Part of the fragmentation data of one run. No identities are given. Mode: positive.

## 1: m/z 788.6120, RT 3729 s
184.0738=54; 294.3646=10; 450.4525=22; 463.2714=18; 464.1321=13; 504.4103=13; 505.0487=11; 522.4647=12; 618.7781=10; 664.6759=55; 676.3431=16; 691.4343=20; 731.2139=20; 732.4209=100; 733.3567=31; 752.5044=9; 760.7062=17; 770.8535=31

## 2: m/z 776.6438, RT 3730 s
184.0061=100; 185.0084=25; 186.0834=15

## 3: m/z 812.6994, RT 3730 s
184.1096=58; 207.9837=8; 605.5183=6; 627.5801=11; 629.7874=6; 650.7065=4; 671.6871=5; 725.6810=7; 753.5708=100; 754.4587=7; 794.7523=14

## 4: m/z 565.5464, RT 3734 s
123.1239=7; 136.1481=6; 137.1446=7; 149.1745=7; 163.1730=19; 177.2244=8; 194.2031=7; 207.1597=7; 208.2099=8; 220.2199=6; 237.2910=5; 290.2335=46; 291.1975=24; 298.2807=8; 307.2628=40; 308.3470=100; 309.3821=39; 509.3303=7

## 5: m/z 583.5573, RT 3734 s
121.0295=4; 135.0701=3; 250.2873=4; 313.3531=11; 315.2801=23; 340.3140=7; 369.3420=6; 401.3301=4; 460.0641=4; 465.6524=8; 467.2802=5; 508.9270=3; 513.4725=3; 527.3589=7; 564.7503=37; 565.6550=100; 574.1946=6; 583.5576=70

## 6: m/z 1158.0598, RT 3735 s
527.2383=36; 721.6129=55; 744.8605=34; 748.2023=34; 767.6643=40; 831.5862=86; 836.8793=31; 884.1644=100; 890.5103=43; 986.0518=33; 1015.8054=50; 1098.7023=37; 1099.7091=34; 1103.0134=41; 1114.8872=32; 1122.2726=39; 1139.9102=95; 1149.7926=63

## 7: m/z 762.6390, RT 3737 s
184.0518=78; 283.0630=38; 328.8322=22; 424.2961=27; 430.1182=23; 432.1964=44; 464.4757=39; 505.2844=27; 506.2266=20; 507.2422=100; 617.6483=78; 628.5983=19; 638.6224=29; 639.5928=47; 664.5281=68; 665.5398=56; 673.7548=37; 758.5328=24

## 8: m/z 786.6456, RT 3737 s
184.0152=19; 340.4018=6; 400.3303=6; 461.1525=5; 462.2062=7; 487.3672=9; 488.3380=27; 503.1996=9; 512.5502=10; 521.3035=6; 530.1349=5; 549.3383=4; 727.8093=27; 731.2650=100; 732.0220=9; 742.4615=5; 744.6021=6

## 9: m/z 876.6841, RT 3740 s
184.0170=100; 492.4572=3; 564.5447=4; 693.6134=7; 735.8014=10; 817.6617=9; 833.5021=4; 857.9976=4; 858.7439=7

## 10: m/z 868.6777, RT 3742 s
184.0234=100; 464.3287=13; 570.3317=13; 584.2656=25; 671.4781=12; 685.7018=36; 752.7029=12; 770.7871=12; 780.5186=22; 781.7589=21; 786.6930=78; 808.6073=25; 809.7322=29; 810.5410=11; 838.7975=24; 849.8833=14; 850.8159=33; 852.1942=25

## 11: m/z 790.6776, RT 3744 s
184.0809=100; 299.2999=11; 558.3360=5; 594.6167=18; 666.9054=16; 730.6687=16; 747.6619=45; 772.8414=27

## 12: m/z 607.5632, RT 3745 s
247.2602=6; 248.2652=4; 249.2906=4; 265.2889=21; 266.2353=21; 267.2471=12; 268.3130=5; 283.3290=5; 339.2821=43; 342.3279=8; 343.3152=5; 515.5602=11; 533.6107=12; 551.3549=22; 589.6028=100

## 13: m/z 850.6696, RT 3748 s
184.0110=100; 667.7128=4; 709.7130=20; 790.7073=3; 791.6495=26

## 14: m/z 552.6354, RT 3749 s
495.3522=13; 496.2997=100; 497.3700=8

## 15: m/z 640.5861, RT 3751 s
204.9712=27; 315.0659=19; 374.4374=15; 439.4948=37; 457.2967=26; 497.4324=49; 582.7263=17; 597.3528=27; 599.4368=24; 623.8038=100; 629.1925=63

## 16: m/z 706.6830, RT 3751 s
184.0732=100; 580.3637=4

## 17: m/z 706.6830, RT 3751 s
184.0249=100; 185.0811=3; 409.4344=3; 450.3980=3; 454.3147=4; 565.6595=35; 579.4106=28; 580.3977=54; 581.3588=4; 630.7673=18; 646.6465=14; 648.5931=46; 688.4734=20; 689.6036=14

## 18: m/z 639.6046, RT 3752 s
269.2760=25; 327.3015=63; 385.1504=78; 415.3278=62; 451.3892=41; 529.7446=83; 541.5553=70; 603.4573=67; 634.5811=100

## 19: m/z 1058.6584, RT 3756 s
349.0871=24; 359.2665=22; 388.1230=24; 388.9870=31; 426.0306=51; 456.3192=31; 492.7221=23; 622.3416=32; 638.6210=26; 748.7402=29; 865.8451=20; 905.6843=30; 998.1656=25; 999.7437=43; 1015.7184=47; 1016.7841=24; 1041.5958=100; 1042.4247=66

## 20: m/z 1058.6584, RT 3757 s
331.0959=24; 387.9569=43; 389.9754=24; 426.1216=42; 431.3969=22; 611.5552=29; 776.4781=20; 806.3933=17; 885.2184=22; 953.5316=17; 984.8479=17; 997.7371=25; 998.6055=67; 1002.8208=49; 1015.8123=35; 1040.7272=100; 1041.5530=18; 1049.2068=18

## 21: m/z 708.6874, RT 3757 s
119.8333=4; 125.0001=9; 133.0455=4; 133.0852=6; 142.1514=4; 146.9817=6; 184.0730=100; 185.0764=27; 186.0762=8; 241.2963=4; 269.1169=4; 349.1441=4; 382.6846=4; 424.9399=4; 472.5544=4; 495.2611=10; 551.3261=7; 576.7825=4

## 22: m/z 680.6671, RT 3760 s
295.3167=11; 309.3228=9; 311.3392=16; 355.1662=12; 398.6569=10; 403.4652=9; 407.4443=11; 411.4087=8; 463.5531=7; 575.5687=10; 600.5345=9; 604.5746=25; 620.6354=8; 622.7086=37; 639.5095=11; 662.6808=100; 663.5652=85; 664.6141=14

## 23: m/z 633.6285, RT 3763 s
264.2291=14; 265.2321=30; 266.2581=17; 267.2368=5; 287.2095=4; 288.1871=5; 364.3572=4; 603.7745=10; 613.6618=4; 615.6671=100

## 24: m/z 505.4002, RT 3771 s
133.1486=64; 135.1562=66; 189.9876=58; 253.0817=64; 282.9847=44; 300.1676=100; 349.3640=65; 352.1659=31; 427.3668=83; 431.4216=63; 443.4632=58; 446.2707=74; 450.2371=34; 492.0959=68

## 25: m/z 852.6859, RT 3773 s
184.0480=100; 185.0757=9; 711.7888=16; 754.7061=3; 793.6626=36; 809.5619=4

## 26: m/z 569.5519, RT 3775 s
249.2023=17; 357.3504=11; 387.1474=14; 393.2758=22; 414.5007=12; 427.3690=18; 434.5170=18; 457.1525=24; 527.4221=12; 528.8680=20; 537.1840=18; 546.0117=31; 550.0411=13; 551.4893=100; 552.3034=32; 557.1905=42; 563.1649=26; 565.2653=19

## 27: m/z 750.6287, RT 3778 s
184.0071=100; 185.0039=26; 186.0304=12; 364.2497=7; 387.3229=4; 390.3596=7

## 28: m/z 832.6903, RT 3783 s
184.0465=100; 185.0528=12; 385.3353=6; 448.3471=7; 472.3767=9; 496.3876=9; 647.6565=22; 656.6885=5; 689.7924=7; 691.7933=36; 708.9639=13; 709.6422=14; 773.6097=31; 789.6859=88; 802.8149=10; 814.7446=34; 816.3738=7; 832.6965=96

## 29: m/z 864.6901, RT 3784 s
184.0927=16; 681.6763=26; 805.6648=100; 846.8424=4

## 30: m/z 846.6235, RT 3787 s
146.9817=21; 184.0731=100; 185.0767=5; 186.0776=4; 641.5858=7; 663.5681=18; 787.5605=25

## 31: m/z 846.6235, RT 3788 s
492.5135=3; 548.1137=4; 594.3828=4; 634.4037=4; 641.6132=3; 662.5400=3; 663.7285=5; 723.8079=7; 748.7958=3; 787.7048=100; 828.7010=5

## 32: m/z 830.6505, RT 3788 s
184.0035=20; 645.7448=3; 687.7142=6; 688.7109=12; 689.6904=100; 787.5938=7

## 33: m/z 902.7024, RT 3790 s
184.0804=100; 492.5006=10; 493.4942=12; 590.2870=16; 600.6756=10; 620.5603=14; 708.4493=12; 719.8560=14; 726.4741=9; 761.8716=61; 811.9388=14; 842.6833=23; 843.7156=60; 844.7604=9; 859.7351=18; 884.5947=37; 885.7823=18; 893.7211=17

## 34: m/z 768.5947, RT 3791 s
184.0153=15; 585.6777=3; 627.6685=5; 670.7053=5; 709.6823=100; 725.5876=4

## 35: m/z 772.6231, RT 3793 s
183.9841=100; 504.5554=9; 712.7333=9; 713.6533=31

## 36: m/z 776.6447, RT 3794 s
184.0289=100; 185.0247=33; 186.0928=7; 463.2193=3; 591.6379=5; 652.6798=3

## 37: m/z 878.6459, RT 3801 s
183.9866=26; 695.6718=9; 737.6958=100; 738.5110=4; 819.6055=25

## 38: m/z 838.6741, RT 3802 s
146.9818=11; 184.0732=100; 292.2997=9; 654.6140=5; 655.6212=33; 779.6138=12

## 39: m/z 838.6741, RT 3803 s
292.3113=3; 646.6295=6; 655.4450=4; 658.6781=100; 660.7374=10; 676.6827=42; 778.9731=5; 779.6569=33

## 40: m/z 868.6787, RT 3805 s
183.9943=100; 306.0185=4; 464.4456=10; 490.3862=5; 509.1512=4; 584.3636=5; 602.7453=6; 688.5653=4; 717.7341=3; 727.7720=4; 743.6143=5; 744.6112=7; 745.7483=6; 770.6177=5; 823.3555=4; 825.5846=19; 850.7635=7; 864.7881=5

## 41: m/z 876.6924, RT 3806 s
184.0087=78; 493.5827=3; 693.6399=8; 734.7158=8; 735.7095=100; 753.2258=4; 816.7916=8; 817.7357=35; 832.9923=5; 833.6915=47

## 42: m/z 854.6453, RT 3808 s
184.0213=24; 185.0573=7; 711.8829=4; 712.7924=10; 713.6877=100; 795.7709=20; 836.6251=6; 845.2773=4

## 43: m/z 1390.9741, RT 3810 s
513.2911=48; 686.5355=95; 740.6078=45; 805.7898=45; 830.4999=47; 884.9763=47; 896.0363=47; 1022.0352=45; 1103.8251=59; 1233.4255=57; 1248.1284=47; 1265.4758=69; 1330.9709=66; 1331.9866=100; 1345.7997=59; 1347.3428=48; 1354.9569=46; 1359.4956=60

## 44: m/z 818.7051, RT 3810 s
184.0730=100; 185.0767=24; 186.0774=14

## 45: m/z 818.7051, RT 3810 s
184.0087=100; 185.0695=23; 186.0401=13; 553.2084=3; 591.9907=3; 633.7316=14; 635.7625=3; 677.7041=3; 720.5151=3; 759.6208=79; 775.6821=6; 800.7656=28

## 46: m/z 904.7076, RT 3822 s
184.0759=100; 185.1066=14; 594.8011=5; 631.7661=6; 651.8858=5; 720.6882=7; 721.7303=26; 733.7249=4; 743.5051=4; 763.7673=25; 786.1920=5; 806.4884=5; 822.7100=5; 840.3970=5; 845.6299=79; 885.8500=9; 886.7517=26; 887.5016=9

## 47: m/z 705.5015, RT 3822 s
184.0730=26; 327.0778=30; 453.2184=73; 579.3591=100; 705.5005=66

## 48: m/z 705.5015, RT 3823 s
453.2332=10; 579.3767=100

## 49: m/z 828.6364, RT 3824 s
184.0177=100; 185.0566=34; 186.0520=7; 530.3488=4; 687.7469=78; 741.7213=3; 819.1396=17; 819.9252=3

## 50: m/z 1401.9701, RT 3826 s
614.0652=37; 692.8373=38; 780.5225=56; 781.4773=42; 785.2439=45; 797.7188=44; 864.6879=39; 869.7140=36; 929.8024=100; 963.7153=49; 1073.8352=53; 1146.7869=62; 1282.0940=45; 1341.0927=71; 1343.2159=51; 1365.7781=56; 1383.1532=70; 1384.0637=51

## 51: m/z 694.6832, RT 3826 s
184.0731=100; 185.0768=25; 186.0777=9; 309.2781=10; 311.2942=14; 327.1751=4; 627.5095=3; 676.6520=3

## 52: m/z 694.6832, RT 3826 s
184.1448=15; 309.3148=58; 311.3626=59; 327.1748=16; 438.3628=18; 442.3870=11; 453.2395=14; 470.3866=18; 580.3699=14; 597.4685=11; 637.6512=12; 651.6884=11; 652.7117=14; 658.6309=20; 662.7263=10; 676.5998=100; 677.6835=26; 692.7363=12

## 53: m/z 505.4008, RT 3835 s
378.2559=27; 418.2478=65; 422.1312=29; 488.2945=100; 492.1614=17; 496.1142=70; 498.2952=42

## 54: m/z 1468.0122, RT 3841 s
720.5043=36; 721.6282=9; 748.7219=100; 749.6903=22; 762.6230=17; 776.7628=10; 851.4359=17; 853.4785=11; 869.4595=23; 879.5869=13; 895.5095=38; 897.5042=13; 904.7355=18; 1079.9343=9; 1274.9932=9; 1285.2148=16; 1425.1523=9; 1451.3356=18

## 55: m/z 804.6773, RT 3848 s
184.0114=100; 185.0164=26; 185.9723=12; 663.7131=8; 680.7506=5

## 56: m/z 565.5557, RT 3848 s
123.1290=5; 125.0871=10; 141.1624=13; 155.1049=17; 225.2785=4; 253.2621=45; 278.1754=5; 291.3041=31; 297.3572=15; 309.3739=100; 313.3477=4; 443.4106=5; 500.4458=8; 510.2388=4; 546.9558=13; 547.5870=6; 549.2281=7; 553.2291=6

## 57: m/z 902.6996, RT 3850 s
183.9619=100; 592.5790=7; 842.6636=38; 843.6425=55

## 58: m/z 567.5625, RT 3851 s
138.0400=44; 151.9211=36; 170.1110=26; 184.2056=35; 226.2573=50; 254.2063=33; 255.0904=39; 292.2763=88; 310.3630=90; 333.2315=23; 492.9997=54; 509.5319=39; 511.2635=77; 512.2482=88; 535.4537=22; 549.4202=100; 550.6487=45; 558.2789=41

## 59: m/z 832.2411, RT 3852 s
149.0448=32; 167.0553=8; 184.0732=13; 221.0842=41; 225.0426=19; 239.0948=20; 281.0510=30; 285.0095=24; 299.0615=41; 341.0175=15; 344.9766=10; 355.0700=100; 359.0284=25; 400.9840=8; 415.0366=19; 418.9948=6; 429.0882=5

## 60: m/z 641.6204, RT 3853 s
169.1351=45; 185.0386=51; 213.2261=18; 297.2394=100; 309.1415=31; 310.2665=22; 315.2661=31; 327.3415=22; 373.4429=41; 467.4310=25; 493.4344=17; 543.7686=22; 553.3767=23; 565.3243=28; 569.7571=21; 581.6114=18; 593.2157=21; 623.7090=30

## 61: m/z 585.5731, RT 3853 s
207.1034=12; 236.0962=12; 313.2137=22; 326.3450=9; 349.3661=9; 353.1491=13; 431.4061=9; 473.3719=11; 489.4531=9; 525.3683=25; 527.6378=11; 530.1973=23; 541.1152=20; 553.2861=20; 566.7160=10; 567.6813=100; 568.4850=38; 576.8551=22

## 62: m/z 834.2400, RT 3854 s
149.0447=61; 167.0550=15; 221.0841=63; 225.0425=26; 239.0943=28; 281.0505=35; 282.0507=15; 283.0474=17; 285.0093=35; 299.0613=57; 300.0625=20; 301.0583=23; 355.0698=100; 356.0704=46; 357.0676=62; 359.0278=24; 360.0280=16; 361.0260=22

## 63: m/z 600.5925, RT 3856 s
123.0420=33; 149.1371=25; 157.1139=23; 162.0663=15; 163.0461=17; 185.1779=29; 191.1689=34; 214.1774=20; 223.1128=19; 242.1651=19; 250.2387=100; 263.3141=24; 264.9421=60; 320.2076=21; 321.8374=29; 526.3730=21; 545.5918=16; 583.5051=16

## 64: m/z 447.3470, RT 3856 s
99.0972=9; 141.1049=51; 149.0385=4; 287.9702=5; 289.2284=100; 307.2820=26; 362.2615=4; 418.9499=6; 429.4912=15; 430.3182=10

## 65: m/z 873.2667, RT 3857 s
184.0655=11; 490.5063=4; 492.4678=10; 493.5068=7; 504.4551=4; 599.5618=23; 688.7188=8; 690.6622=4; 790.6047=19; 791.6333=7; 813.6605=100; 814.6708=48; 829.6481=4; 830.7057=3; 854.9392=8; 855.7491=8; 856.8191=4

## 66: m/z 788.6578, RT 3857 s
184.0531=87; 461.2519=19; 462.3337=100; 463.3161=43; 476.3191=4; 490.3566=9; 503.0919=6; 505.1463=4; 533.1531=6; 549.3391=4; 550.4561=11; 647.7516=6; 726.5640=4; 764.7131=4; 770.8954=35

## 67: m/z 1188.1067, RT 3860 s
541.3990=17; 613.7808=15; 619.8482=30; 659.5896=41; 736.9307=14; 825.9739=21; 861.6980=25; 879.9548=13; 898.2797=29; 1005.9861=20; 1057.2953=26; 1084.9479=21; 1091.2380=22; 1101.2823=20; 1123.1261=14; 1153.9413=18; 1170.1907=100; 1171.3762=54

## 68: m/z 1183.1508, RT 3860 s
317.2831=20; 434.2193=28; 548.6044=25; 578.4439=29; 603.5531=28; 632.7114=51; 675.7980=18; 789.4634=32; 808.7069=61; 915.6205=27; 929.8405=44; 1071.1057=49; 1083.6604=32; 1107.0039=25; 1149.9180=28; 1164.3636=21; 1165.2612=100; 1165.8906=28

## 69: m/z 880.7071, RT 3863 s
183.9778=100; 184.9874=28; 186.1153=7; 695.6947=4; 697.5557=6; 709.4641=4; 711.3864=3; 739.7728=20; 798.4307=6; 820.6051=8; 821.7496=44; 862.0862=3; 871.5237=3

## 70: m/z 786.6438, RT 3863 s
184.0295=100; 293.2944=13; 364.3062=7; 392.1151=7; 459.2488=31; 461.4073=11; 474.4351=7; 504.4276=14; 512.1025=15; 548.5187=8; 617.4323=24; 726.5396=18; 727.5287=25; 728.5031=12; 750.8702=13; 767.8495=6; 768.8641=20; 775.2251=6

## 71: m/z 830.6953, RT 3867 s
184.0216=100; 185.0013=17; 186.0138=6; 689.7358=26; 771.7147=5; 812.7997=3

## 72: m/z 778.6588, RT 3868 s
184.0356=72; 185.0693=23; 185.9953=8; 392.3829=4; 654.6821=100; 710.4773=5; 760.6306=3

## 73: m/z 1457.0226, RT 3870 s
511.5356=19; 548.6311=23; 627.5245=31; 635.5216=28; 809.4734=100; 810.6792=94; 855.7896=20; 857.5331=58; 869.3441=23; 873.8649=21; 879.7493=20; 884.6396=22; 1049.2336=32; 1111.8752=25; 1413.4320=47; 1425.3943=25; 1438.7714=30; 1440.2980=28

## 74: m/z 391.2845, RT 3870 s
124.1597=15; 167.0270=13; 209.2047=5; 247.2057=8; 294.3251=100; 329.2711=4; 333.3569=5; 335.3010=3; 346.3313=13; 373.3764=9; 374.3076=19; 376.9883=4

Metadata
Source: Homo sapiens
Acquired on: LTQ Orbitrap Velos
Time: 7 h
Material: cultured lung cells, lipid extract
Method: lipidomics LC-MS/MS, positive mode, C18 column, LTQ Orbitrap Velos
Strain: Calu-3
Extract: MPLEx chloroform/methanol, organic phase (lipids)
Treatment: mock infection
Project: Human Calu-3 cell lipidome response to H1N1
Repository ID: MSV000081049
